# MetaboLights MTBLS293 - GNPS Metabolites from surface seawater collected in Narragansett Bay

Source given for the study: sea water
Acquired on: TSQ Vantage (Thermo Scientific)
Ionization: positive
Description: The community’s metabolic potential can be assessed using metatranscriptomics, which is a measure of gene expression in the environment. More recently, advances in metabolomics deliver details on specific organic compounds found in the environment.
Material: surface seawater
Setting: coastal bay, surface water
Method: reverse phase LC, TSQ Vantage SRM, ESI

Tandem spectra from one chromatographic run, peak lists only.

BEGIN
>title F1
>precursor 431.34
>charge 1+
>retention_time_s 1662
peak_mz  RA
226.96  107
294.87  140
362.77  464
373.37  52
413.25  999
431.26  198
END

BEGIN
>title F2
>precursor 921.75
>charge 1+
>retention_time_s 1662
peak_mz  RA
432.27  12
604.18  13
618.71  11
639.69  14
649.15  11
665.57  19
793.39  11
801.49  114
861.51  200
863.50  10
889.81  10
894.25  11
903.11  27
921.64  999
END

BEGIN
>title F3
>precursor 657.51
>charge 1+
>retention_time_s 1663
peak_mz  RA
319.15  999
357.28  72
375.21  323
376.48  67
417.35  73
489.46  72
527.38  60
555.38  51
558.55  42
585.64  72
597.35  82
639.06  143
639.86  101
657.41  456
END

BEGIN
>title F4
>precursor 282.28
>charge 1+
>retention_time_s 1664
peak_mz  RA
120.95  88
134.04  125
135.04  130
142.00  114
163.07  103
177.21  171
184.16  103
200.19  89
212.12  91
226.11  102
240.24  86
247.20  999
265.16  737
282.25  864
END

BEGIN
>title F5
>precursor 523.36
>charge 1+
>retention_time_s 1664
peak_mz  RA
211.03  999
212.08  188
267.04  561
268.19  96
313.32  186
314.21  137
402.36  100
442.99  147
465.02  106
505.43  207
506.14  119
507.35  96
514.50  183
523.51  474
END

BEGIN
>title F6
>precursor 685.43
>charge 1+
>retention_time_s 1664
peak_mz  RA
320.44  390
333.27  465
389.28  718
438.48  361
507.39  288
559.19  429
604.65  999
606.26  288
626.53  370
639.11  347
659.64  357
667.61  345
668.48  470
685.43  546
END

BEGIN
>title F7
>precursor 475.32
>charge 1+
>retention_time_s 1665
peak_mz  RA
297.10  9
393.18  9
394.34  11
407.18  9
414.34  39
415.29  18
431.16  21
432.36  42
433.20  15
433.70  8
456.33  9
457.29  133
458.49  26
475.33  999
END

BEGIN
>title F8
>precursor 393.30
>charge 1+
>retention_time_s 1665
peak_mz  RA
149.08  26
167.07  19
216.87  29
246.29  23
281.22  476
340.94  29
347.24  76
348.03  33
351.34  72
352.15  113
365.10  71
375.18  74
393.19  999
END

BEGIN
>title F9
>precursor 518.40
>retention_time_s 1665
peak_mz  RA
227.02  246
245.16  304
341.26  107
378.28  128
436.82  262
459.24  460
460.07  148
461.25  157
475.15  203
483.26  999
491.26  115
500.31  919
500.92  836
518.35  292
END

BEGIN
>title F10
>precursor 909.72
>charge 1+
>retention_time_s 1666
peak_mz  RA
323.26  8
613.54  49
653.41  47
706.53  9
765.14  16
789.44  99
806.17  14
849.57  199
872.94  13
873.52  25
891.49  28
909.65  999
END

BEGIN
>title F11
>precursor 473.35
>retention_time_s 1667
peak_mz  RA
295.07  136
405.17  42
413.19  527
430.54  60
431.26  999
445.30  42
455.38  93
473.31  271
END

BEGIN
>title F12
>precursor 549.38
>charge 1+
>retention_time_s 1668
peak_mz  RA
211.06  999
320.17  201
362.82  291
367.08  391
419.46  427
433.86  282
459.35  247
467.38  223
489.39  626
503.86  192
505.37  208
531.29  739
532.46  377
549.43  867
END

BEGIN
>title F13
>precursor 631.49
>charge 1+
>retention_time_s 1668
peak_mz  RA
319.25  999
375.21  538
464.44  139
494.08  89
510.64  89
549.43  157
563.17  163
571.41  354
581.66  92
587.23  87
596.27  120
599.47  96
613.29  428
631.53  844
END

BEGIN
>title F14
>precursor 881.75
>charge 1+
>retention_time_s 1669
peak_mz  RA
533.29  104
577.56  180
599.51  999
600.72  236
603.30  122
625.49  681
645.48  74
765.56  70
769.00  132
822.33  112
824.75  82
852.55  107
864.65  79
881.95  266
END

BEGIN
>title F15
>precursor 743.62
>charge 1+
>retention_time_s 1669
peak_mz  RA
275.26  427
321.29  412
469.11  517
487.19  899
530.31  258
570.57  500
674.08  408
683.05  407
683.63  309
685.00  301
705.55  376
707.70  331
725.42  999
743.33  959
END

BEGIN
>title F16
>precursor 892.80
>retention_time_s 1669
peak_mz  RA
575.48  254
613.88  289
624.25  247
636.67  427
672.62  264
756.50  360
763.97  263
776.33  242
785.31  300
846.29  570
856.20  999
865.06  294
874.51  394
875.25  335
END

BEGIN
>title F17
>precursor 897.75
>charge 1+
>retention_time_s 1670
peak_mz  RA
276.52  99
319.16  101
321.37  95
543.35  57
613.40  177
614.50  218
615.56  348
616.73  89
640.50  105
641.45  999
642.51  230
838.33  79
852.10  63
860.66  54
END

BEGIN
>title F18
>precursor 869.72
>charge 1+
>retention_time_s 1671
peak_mz  RA
314.18  142
319.16  586
469.33  74
474.41  83
587.54  235
597.98  89
613.59  999
622.44  79
666.79  195
766.68  73
793.38  83
812.77  92
817.18  81
869.83  225
END

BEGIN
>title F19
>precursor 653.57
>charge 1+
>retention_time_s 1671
peak_mz  RA
327.37  90
381.45  96
397.14  122
412.55  106
454.44  118
531.66  109
533.46  147
584.57  89
593.19  372
609.21  156
610.23  104
617.50  129
635.14  220
653.56  999
END

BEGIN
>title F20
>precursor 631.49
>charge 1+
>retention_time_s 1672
peak_mz  RA
318.87  655
319.38  999
320.10  604
375.40  984
376.41  214
507.41  270
550.46  228
555.32  237
572.29  445
573.30  636
574.32  329
614.43  758
615.46  385
631.49  663
END

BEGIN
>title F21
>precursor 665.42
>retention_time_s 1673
peak_mz  RA
409.16  608
477.26  287
491.22  999
492.27  56
505.22  298
545.48  116
605.35  470
606.38  99
607.42  50
608.09  76
608.72  92
630.25  51
647.36  83
665.50  68
END

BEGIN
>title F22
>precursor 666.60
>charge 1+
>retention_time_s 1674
peak_mz  RA
409.09  210
410.08  281
413.25  132
478.42  143
491.28  508
492.31  999
506.28  364
545.43  158
598.80  312
606.32  279
607.34  599
617.57  179
622.98  118
647.99  297
END

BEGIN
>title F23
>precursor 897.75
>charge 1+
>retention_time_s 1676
peak_mz  RA
319.33  357
321.39  127
613.65  269
614.56  184
616.43  511
617.44  207
641.43  490
642.54  999
643.49  321
711.71  188
732.61  187
762.61  130
777.52  139
881.47  440
END

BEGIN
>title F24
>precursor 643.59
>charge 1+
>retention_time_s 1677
peak_mz  RA
462.10  217
498.14  170
523.69  341
531.39  262
540.22  182
557.53  170
561.31  191
583.15  270
599.03  216
615.19  246
625.20  909
625.75  507
643.19  999
643.71  448
END

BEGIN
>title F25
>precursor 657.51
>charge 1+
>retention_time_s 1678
peak_mz  RA
319.17  999
320.35  465
322.16  167
375.29  922
376.09  270
420.58  214
460.58  241
512.67  145
581.14  138
615.35  271
623.24  493
640.17  217
641.38  305
657.46  187
END

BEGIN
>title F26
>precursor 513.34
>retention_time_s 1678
peak_mz  RA
220.89  117
357.55  105
371.26  207
399.90  121
405.62  97
444.89  184
453.54  109
455.24  135
455.99  98
461.54  260
477.26  202
494.36  265
495.16  999
513.43  481
END

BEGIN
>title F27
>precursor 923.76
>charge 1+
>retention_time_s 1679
peak_mz  RA
319.09  209
321.15  162
625.50  188
627.46  79
628.77  67
639.48  999
640.41  140
641.44  962
654.90  89
667.42  136
789.22  65
850.45  70
864.54  416
923.82  199
END

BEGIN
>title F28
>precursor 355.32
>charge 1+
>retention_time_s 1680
peak_mz  RA
128.94  45
295.17  81
296.26  66
313.17  999
314.19  949
331.05  448
332.07  300
355.33  117
END

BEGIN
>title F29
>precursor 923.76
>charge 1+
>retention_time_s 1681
peak_mz  RA
319.31  43
491.48  17
613.55  8
639.56  41
640.58  70
641.59  26
667.57  10
719.50  10
807.23  12
807.87  7
863.40  145
869.33  13
877.37  9
923.69  999
END

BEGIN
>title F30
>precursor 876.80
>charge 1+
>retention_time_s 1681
peak_mz  RA
577.46  807
603.63  188
604.59  129
689.33  76
706.64  50
757.42  79
792.34  84
809.22  78
817.47  999
831.25  50
859.44  132
861.08  70
868.58  79
876.92  668
END
